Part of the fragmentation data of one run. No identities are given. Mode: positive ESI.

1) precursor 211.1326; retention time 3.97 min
193.122:100 211.133:65 111.044:54 175.112:45 157.101:43 147.117:40 133.101:32 119.086:30 105.070:27 131.085:25 129.070:22 111.081:19 149.096:17 107.086:17 121.101:16 109.065:11 113.060:10 107.049:9 165.127:9 147.080:7 133.065:7 137.096:6 123.081:6 175.147:6 125.096:6 109.102:5 135.117:5 151.112:5

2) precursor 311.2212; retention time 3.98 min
293.210:100 163.112:48 275.200:47 125.096:47 109.101:38 139.112:35 151.112:33 107.086:32 155.106:29 133.101:24 165.127:22 123.080:21 137.096:20 149.096:20 195.138:20 177.127:19 119.086:18 223.133:18 121.101:17 127.112:16 105.070:16 145.101:15 257.189:15 147.117:13 135.117:13 175.148:13 159.117:13 153.091:12

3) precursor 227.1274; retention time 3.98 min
227.127:100 125.096:45 189.112:28 171.101:13 107.086:13 109.101:11 151.112:7 135.080:6 153.091:5 209.153:5 123.080:4 111.081:3 143.107:3 209.117:3 191.143:2

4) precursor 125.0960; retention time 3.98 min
125.096:100 107.086:48 105.070:8 109.065:3 106.884:2

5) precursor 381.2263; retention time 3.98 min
381.224:100 205.122:22 149.096:21 123.080:18 125.096:17 193.122:16 107.086:15 133.101:15 289.179:15 127.111:15 175.112:14 155.106:14 137.096:14 109.065:13 163.111:13 153.090:13 255.053:12 363.215:12 151.112:12 109.101:12 121.101:11 209.116:11 135.080:11 345.205:10 147.117:10 165.127:10 191.106:10 105.070:10

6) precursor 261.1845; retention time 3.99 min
163.075:100 177.091:94 261.184:39 137.060:35 145.065:21 191.106:20 131.049:17 159.080:8 173.096:6 229.158:5 151.075:5 117.070:4

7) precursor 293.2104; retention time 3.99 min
293.210:100 151.112:46 163.111:25 275.200:23 149.096:20 223.133:20 107.086:17 165.127:15 123.080:14 127.112:14 145.101:13 125.096:12 109.101:12 177.127:12 105.070:12 119.086:12 153.091:11 121.101:11 159.117:11 133.101:11 147.116:9 155.107:9 135.117:8 111.081:8 137.096:7 189.127:7 131.085:7 135.080:7

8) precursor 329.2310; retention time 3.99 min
293.211:100 139.112:52 193.122:52 211.133:43 125.096:39 109.101:39 157.122:38 163.112:31 275.200:30 155.106:24 121.101:24 107.086:23 151.112:22 173.117:21 195.138:20 133.101:17 123.081:17 149.096:16 189.112:16 119.086:15 111.081:15 175.111:15 147.117:14 177.127:14 137.096:13 141.091:12 131.085:12 105.070:11

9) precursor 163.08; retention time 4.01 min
139.982:100 131.049:32 116.966:24 105.034:13 103.054:9

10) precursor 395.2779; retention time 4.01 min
125.096:100 127.112:79 165.127:58 155.106:53 189.127:51 107.086:43 221.153:37 209.153:36 193.158:35 109.101:31 123.080:31 191.143:29 149.096:29 173.132:28 151.111:27 147.117:26 133.101:26 163.111:25 135.080:25 377.269:25 207.138:24 121.101:24 359.257:23 127.075:22 183.138:20 119.086:19 109.065:19 141.091:19

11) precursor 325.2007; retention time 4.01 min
289.179:100 325.198:76 307.190:68 161.096:65 193.122:60 123.080:47 107.086:47 137.096:44 261.185:42 109.101:41 125.096:39 153.091:38 149.096:37 155.106:35 191.106:35 271.169:34 119.086:33 133.101:33 109.065:33 145.101:32 151.112:31 163.112:30 135.080:30 121.101:30 203.107:27 179.106:26 209.117:24 165.091:24

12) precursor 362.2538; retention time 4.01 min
291.195:100 125.096:65 155.106:57 193.122:55 107.086:37 263.200:34 309.205:34 139.111:33 109.101:33 209.117:30 179.070:29 273.185:29 189.112:29 133.101:27 171.101:23 135.080:21 153.091:21 141.091:21 165.091:21 149.060:21 139.075:20 123.080:19 111.081:19 163.112:18 137.096:18 173.117:17 121.101:17 245.189:16

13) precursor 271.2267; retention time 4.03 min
217.195:100 109.101:66 133.101:66 161.132:50 147.117:50 121.101:40 235.205:39 135.117:38 119.086:38 111.117:38 151.111:31 107.086:30 123.117:30 165.127:28 137.096:25 105.070:24 175.148:24 151.148:20 125.096:18 137.132:18 153.127:18 139.112:17 179.143:17 111.081:15 253.119:14 149.133:14 123.080:14 109.065:13

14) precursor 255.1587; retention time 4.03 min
195.138:100 109.101:18 139.075:15 149.132:13 151.148:12 107.086:11 137.096:8 135.117:8 167.143:8 191.143:8 151.111:7 237.147:6 121.101:6 125.096:6 209.153:6 111.081:6 123.081:6 153.091:5 135.080:5 255.156:5 123.117:5 193.159:4

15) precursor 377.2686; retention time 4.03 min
125.096:100 127.112:99 107.086:71 149.096:57 133.101:56 123.081:56 189.127:55 155.106:55 165.127:53 147.117:45 135.080:45 109.101:44 193.158:43 173.132:42 109.065:39 121.101:39 151.112:38 209.153:37 163.111:37 221.154:34 119.086:34 159.116:33 191.143:33 137.096:31 145.101:29 171.117:27 127.075:27 141.091:27

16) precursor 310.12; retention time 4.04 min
166.956:100 118.032:39 100.022:34 116.017:33

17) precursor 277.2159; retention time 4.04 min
131.049:100 163.075:42 277.216:35 107.086:20 121.101:20 135.117:19 149.132:15 119.086:12 109.101:11 133.101:11 147.117:9 105.070:9 259.205:8 161.132:7 137.060:7 103.054:7 125.096:7 259.169:6 175.112:6 149.096:6 145.101:6 131.085:6 163.111:5 109.065:5 135.081:5 171.117:5 111.080:5 161.096:5

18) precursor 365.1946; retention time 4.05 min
365.192:100 165.091:17 149.096:16 195.101:15 123.081:15 347.182:15 177.091:14 127.112:14 125.096:13 123.042:13 135.080:12 109.065:12 137.096:12 107.086:12 133.101:12 119.086:12 221.117:11 347.221:11 163.112:11 155.107:10 109.101:10 179.107:10 191.106:9 193.122:9 105.070:9 139.075:9 121.101:9 147.080:9

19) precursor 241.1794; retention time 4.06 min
125.096:100 107.086:83 223.169:33 121.101:28 143.107:20 181.158:19 109.101:19 163.112:18 223.134:16 123.080:15 135.117:15 194.943:15 181.122:14 195.174:13 177.164:12 153.091:12 109.065:11 205.159:11 139.112:11 135.080:11 163.148:10 127.112:10 145.101:9 111.081:9 125.060:9 199.169:8 137.096:8 227.127:8

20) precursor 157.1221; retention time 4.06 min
139.112:100 157.122:93 121.101:45 111.117:10 111.081:8 139.075:8 115.964:6 101.060:6

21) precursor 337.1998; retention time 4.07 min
337.198:100 209.117:19 107.086:18 319.189:18 149.096:17 123.080:16 109.065:15 125.096:15 109.101:15 127.112:15 133.102:13 301.179:12 125.060:12 291.195:12 145.101:12 319.225:11 119.086:11 135.080:11 121.101:11 153.091:11 301.216:10 193.084:10 151.112:10 167.107:10 111.081:10 161.096:10 135.117:9 137.096:9

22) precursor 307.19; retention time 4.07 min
307.188:100 193.122:56 289.179:45 163.112:20 137.096:19 123.080:19 107.086:19 149.096:19 271.168:19 135.080:19 179.106:18 191.106:18 125.096:18 121.065:15 261.184:14 121.101:14 165.091:14 109.065:14 151.112:14 119.086:13 109.101:13 243.174:13 163.076:13 205.122:13 127.112:13 151.075:12 145.101:12 133.101:12

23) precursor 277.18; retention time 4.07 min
131.049:100 177.091:66 277.177:44 163.075:43 145.065:28 137.060:21 103.054:8 107.086:7 135.117:7 121.101:7 149.132:6 162.067:5 117.070:5 133.101:5 175.075:5 109.101:5 259.169:4 147.117:4

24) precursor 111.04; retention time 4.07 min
111.081:100 111.044:41

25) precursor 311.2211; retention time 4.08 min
293.210:100 275.200:58 139.112:53 151.112:48 109.101:44 163.111:40 125.096:38 107.086:30 155.106:30 133.101:29 177.127:28 119.086:24 137.096:24 121.101:22 149.096:20 161.096:18 159.117:18 195.138:18 179.106:17 141.091:16 111.081:16 257.190:16 165.128:15 247.205:15 131.085:14 135.117:14 109.065:13 229.195:13

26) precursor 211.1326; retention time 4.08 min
193.122:100 133.101:52 175.112:48 113.060:47 147.117:43 157.101:39 211.132:37 119.086:35 149.060:32 105.070:28 107.086:24 153.091:24 111.081:22 175.148:21 131.085:21 121.101:20 105.034:19 129.070:17 149.096:17 109.101:16 109.065:16 125.096:13 151.111:13 147.080:13 135.117:12 165.127:11 193.086:11 107.049:10

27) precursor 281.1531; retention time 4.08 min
211.075:100 281.152:34 225.091:32 133.065:20 197.059:19 107.049:19 199.075:14 239.106:12 213.090:11 117.070:8 147.080:8 123.044:6 263.167:5 187.111:4

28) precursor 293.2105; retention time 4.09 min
293.210:100 275.200:96 151.112:61 153.091:51 149.096:38 163.111:35 107.086:28 147.117:26 223.132:24 133.101:23 119.086:22 109.101:21 159.117:20 177.127:20 125.096:19 127.112:19 121.101:18 145.101:18 123.080:18 137.096:18 165.127:17 105.070:16 257.189:15 135.080:15 109.065:14 111.081:13 131.085:12 135.117:12

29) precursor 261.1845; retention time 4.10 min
163.075:100 177.091:59 137.060:43 261.184:31 131.049:17 145.065:16 191.106:9 173.096:5 159.080:5 229.158:4

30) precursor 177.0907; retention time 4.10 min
177.091:100 145.065:76 117.070:21 115.054:5

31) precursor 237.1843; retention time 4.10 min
151.112:100 127.112:73 133.101:41 109.065:23 145.101:23 107.086:22 155.106:20 109.101:17 123.117:16 105.070:12 125.096:12 143.106:10 121.101:9 237.184:8 119.086:8 159.117:7 201.163:7 139.112:7 147.117:6 127.075:6 219.174:6 123.081:6 131.085:4

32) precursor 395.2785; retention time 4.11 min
125.096:100 127.112:49 155.106:37 209.153:30 189.127:29 165.127:28 107.086:26 221.153:20 193.159:19 191.143:19 123.081:19 173.132:18 133.101:18 109.101:18 207.137:17 151.112:16 149.096:16 147.117:16 359.257:15 183.138:14 141.091:13 121.101:13 135.080:12 163.111:12 153.091:12 119.085:12 109.065:11 145.101:11

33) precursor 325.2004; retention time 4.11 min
289.179:100 325.198:89 307.190:77 109.101:57 163.111:55 125.096:51 135.080:48 107.086:48 261.185:48 123.080:47 137.096:47 109.065:43 179.106:43 133.101:41 153.091:39 151.111:38 271.169:37 155.106:35 165.127:35 119.086:33 149.096:33 191.107:29 111.081:29 121.101:28 165.090:27 137.060:27 127.112:26 105.070:26

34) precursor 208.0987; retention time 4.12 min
176.077:100 144.044:100 185.083:98 135.038:90 137.060:68 150.044:51 141.038:42 167.072:39 115.023:28 197.084:12 137.036:12 106.018:9 128.031:8 138.063:6 148.047:6 197.012:5 126.033:5 158.066:5 194.088:5 124.028:4

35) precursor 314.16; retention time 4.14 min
137.060:100 251.059:52 269.069:30 194.059:10 278.219:7 214.075:6 138.063:6 296.229:5 193.017:5 211.027:4 142.131:4

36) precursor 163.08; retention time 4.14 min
139.982:100 131.049:34 116.966:28 105.034:14 103.054:11

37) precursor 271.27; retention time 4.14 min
240.232:100 254.247:15 271.274:14 109.101:4

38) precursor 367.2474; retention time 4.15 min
275.200:100 149.096:44 125.096:40 107.086:38 133.101:34 119.086:28 163.111:27 147.117:27 349.198:27 151.112:26 177.127:26 137.096:25 109.102:23 123.081:22 121.101:22 159.117:22 105.070:21 131.085:20 107.050:18 175.112:17 257.190:17 145.101:15 180.990:15 135.080:15 111.081:14 109.065:14 173.132:14 165.128:14

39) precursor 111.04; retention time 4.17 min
105.045:100

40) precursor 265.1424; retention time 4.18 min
135.080:100 187.112:43 247.132:35 205.122:33 165.091:21 147.080:17 101.060:16 119.086:15 229.122:15 137.096:14 107.086:14 265.142:13 109.065:13 127.112:13 105.070:13 149.096:12 145.101:10 123.081:10 177.127:9 183.101:9 159.116:8 121.065:8 121.101:8 247.169:8 107.049:8 109.101:7 131.086:6 159.081:6

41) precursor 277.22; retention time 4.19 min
177.091:100 145.065:42 137.060:22 162.067:10 117.070:6

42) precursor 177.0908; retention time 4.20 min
177.091:100 145.065:75 117.070:20 115.054:5

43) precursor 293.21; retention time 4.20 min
275.200:100 293.210:43 149.096:43 151.112:31 123.042:29 107.086:27 177.054:27 147.117:23 133.101:21 163.111:20 119.086:19 105.070:19 125.096:18 111.081:18 257.189:18 145.101:16 123.080:16 109.101:15 121.101:15 159.116:13 127.112:13 137.096:13 177.127:12 131.085:12 135.117:12 183.099:12 193.086:11 135.080:10

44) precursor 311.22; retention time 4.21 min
275.200:100 149.096:42 125.096:40 107.086:36 293.210:34 133.101:29 109.101:24 177.127:21 121.101:20 119.086:20 147.117:19 163.111:18 257.189:17 159.117:17 135.117:16 127.112:16 131.086:16 105.070:15 141.091:15 151.112:14 145.101:14 229.195:14 123.080:14 155.107:13 111.081:12 165.127:12 137.096:12 135.080:11

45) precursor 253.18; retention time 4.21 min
107.086:100 111.081:86 125.096:79 133.101:76 123.081:65 151.112:60 109.101:55 235.169:54 119.086:48 235.133:45 253.178:45 109.065:44 147.117:40 109.029:38 105.070:36 123.044:35 135.117:35 207.175:34 121.101:34 137.060:31 175.148:30 207.138:29 137.096:29 189.164:27 135.081:24 161.132:23 153.091:23 189.127:23

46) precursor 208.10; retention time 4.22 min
144.044:100 185.083:90 176.077:84 135.038:64 137.060:60 150.044:50 141.038:39 167.072:32 115.023:22 197.084:12 137.036:10 194.088:6 106.018:5 126.033:5 128.031:4 115.007:4

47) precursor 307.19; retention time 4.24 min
205.122:100 289.179:76 307.188:74 163.075:49 191.106:24 107.086:23 135.080:22 109.101:20 261.185:20 271.169:19 163.111:17 123.080:17 125.096:16 243.174:15 137.096:13 149.096:13 153.091:12 165.091:12 119.086:12 133.101:12 105.070:12 151.075:11 171.101:11 145.101:10 193.122:10 107.049:9 175.112:9 109.065:9

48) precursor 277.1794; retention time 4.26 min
177.091:100 145.065:40 137.060:25 277.177:15 162.067:10 117.070:5

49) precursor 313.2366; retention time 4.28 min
125.096:100 189.112:37 107.086:26 277.215:24 121.101:21 109.101:18 137.096:14 153.091:13 135.117:13 147.117:11 111.081:11 151.112:10 133.101:10 119.086:9 135.080:9 171.101:9 139.112:9 149.132:9 143.106:9 123.081:9 295.226:8 113.096:8 137.060:8 259.205:8 105.070:8 167.106:8 149.096:7 155.107:7

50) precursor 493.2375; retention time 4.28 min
493.238:100 249.109:39 305.136:18 125.096:4 267.120:4 189.111:2 163.111:2 245.136:2 107.086:2 109.065:2 123.081:2

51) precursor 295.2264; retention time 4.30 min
121.101:100 277.216:93 107.086:71 125.096:67 177.164:61 135.117:56 109.101:53 149.132:48 111.081:44 151.112:44 123.081:41 133.101:40 137.096:39 119.086:39 137.060:39 161.132:35 147.117:35 139.112:27 277.180:25 153.091:25 105.070:24 259.205:24 163.112:24 123.117:23 159.116:23 145.101:23 295.226:22 165.127:21

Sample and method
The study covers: Homo sapiens, Felis catus
Instrument: qExactive
Method: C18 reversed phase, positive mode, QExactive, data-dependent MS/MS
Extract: 70% methanol swab extract
Study: Fermentation Festival Samples GNPS
MassIVE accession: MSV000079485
